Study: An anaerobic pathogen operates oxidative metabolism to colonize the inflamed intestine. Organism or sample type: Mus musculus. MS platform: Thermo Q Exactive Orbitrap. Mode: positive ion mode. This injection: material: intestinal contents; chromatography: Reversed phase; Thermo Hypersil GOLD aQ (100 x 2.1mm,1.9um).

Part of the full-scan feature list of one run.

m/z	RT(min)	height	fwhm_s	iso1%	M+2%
225.1962	14.67	1.1e6	3	13	-
118.0862	14.70	2.3e6	4	-	-
118.0862	14.71	2.3e6	2	-	-
74.0964	14.77	2.7e6	3	-	-
407.2792	14.77	1.2e6	3	27	3
389.2686	14.77	1.1e6	3	26	3
300.2170	14.80	2.1e6	3	16	-
272.1856	14.80	1.2e6	3	15	-
255.1591	14.80	1.1e6	3	15	-
118.0862	14.81	2.4e6	3	-	-
373.2737	14.82	8.0e6	2	27	3
454.3527	14.82	3.6e6	2	27	4
391.2842	14.82	2.2e6	2	25	4
87.0809	14.83	8.0e5	2	-	-
118.0862	14.84	2.5e6	3	-	-
90.5262	14.84	8.3e5	9	-	-
74.0964	14.84	3.2e6	2	-	-
80.0498	14.84	7.9e5	4	-	-
83.0609	14.85	2.1e6	14	-	-
452.3371	14.85	1.0e6	3	26	4
424.3058	14.86	4.2e6	2	28	3
74.0964	14.88	3.2e6	2	-	-
84.0813	14.89	9.0e6	1	-	-
407.2793	14.90	4.2e6	3	27	3
382.2587	14.92	1.5e6	4	24	-
118.0862	14.92	2.4e6	3	-	-
80.0498	14.92	8.7e5	7	-	-
817.5822	14.93	8.4e6	2	52	15
839.5642	14.93	4.2e6	2	56	14
391.2841	14.93	3.1e6	3	24	4
862.6403	14.93	1.3e6	3	47	19
924.5419	14.93	9.4e5	3	46	16
319.1904	14.94	3.7e6	3	23	2
74.0964	14.94	3.7e6	1	-	-
431.2767	14.94	1.5e6	3	23	-
468.3321	14.94	1.1e6	2	26	-
83.0609	14.94	2.4e6	9	-	-
118.0862	14.95	2.4e6	1	-	-
74.0964	14.96	3.5e6	1	-	-
84.0813	14.98	8.8e6	2	-	-
74.0964	14.99	3.9e6	7	-	-
80.0498	15.01	7.9e5	7	-	-
489.3211	15.02	9.3e5	2	31	5
84.0812	15.03	8.3e6	1	-	-
358.2586	15.04	1.3e6	2	21	2
84.0812	15.05	8.5e6	3	-	-
347.2790	15.07	1.5e6	3	20	2
392.3368	15.07	1.2e6	2	22	3
84.0812	15.08	8.3e6	1	-	-
118.0861	15.08	2.3e6	4	-	-
118.0861	15.10	2.3e6	2	-	-
83.0609	15.10	2.0e6	2	-	-
313.2371	15.10	1.0e6	3	18	-
84.0812	15.11	8.8e6	1	-	-
358.2949	15.11	1.1e6	3	21	3
74.0964	15.14	3.4e6	1	-	-
343.2954	15.15	4.6e6	3	21	2
83.0609	15.15	2.2e6	12	-	-
230.2479	15.15	1.3e6	2	14	-
357.2786	15.16	7.3e6	3	26	3
118.0861	15.16	2.5e6	3	-	-
74.0964	15.18	3.7e6	4	-	-
87.0808	15.18	8.1e5	14	-	-
290.2689	15.20	6.9e6	3	17	1
84.0812	15.20	8.1e6	1	-	-
118.0862	15.20	2.4e6	1	-	-
84.0812	15.21	8.9e6	1	-	-
90.5262	15.21	8.2e5	15	-	-
362.3262	15.23	1.6e6	3	20	2
317.2685	15.23	3.3e6	3	20	2
281.2474	15.23	1.8e6	3	19	2
299.2580	15.23	1.8e6	3	17	-
118.0861	15.25	2.2e6	1	-	-
432.2380	15.25	2.3e6	3	25	4
404.2066	15.25	1.1e6	2	24	4
391.2841	15.27	1.0e6	3	25	3
74.0964	15.29	2.8e6	2	-	-
118.0862	15.30	2.2e6	4	-	-
288.2532	15.31	8.0e5	3	18	-
83.0608	15.32	1.8e6	1	-	-
118.0861	15.32	2.1e6	1	-	-
118.0861	15.35	2.2e6	1	-	-
74.0964	15.35	2.7e6	2	-	-
501.3209	15.35	2.4e6	3	33	6
518.3476	15.36	8.4e5	3	30	6
84.0812	15.38	8.5e6	2	-	-
74.0964	15.38	2.7e6	2	-	-
118.0861	15.40	2.3e6	4	-	-
83.0608	15.40	2.1e6	5	-	-
391.2840	15.40	1.2e6	3	26	4
84.0812	15.43	8.9e6	1	-	-
364.2116	15.43	3.5e6	3	21	2
336.1804	15.43	2.7e6	3	20	2
319.1539	15.43	1.8e6	3	16	-
83.0609	15.44	2.2e6	6	-	-
488.2755	15.46	2.1e6	3	30	4
118.0862	15.46	2.1e6	2	-	-
533.3334	15.46	1.5e6	3	30	5
84.0812	15.47	8.6e6	1	-	-
118.0861	15.50	2.1e6	3	-	-
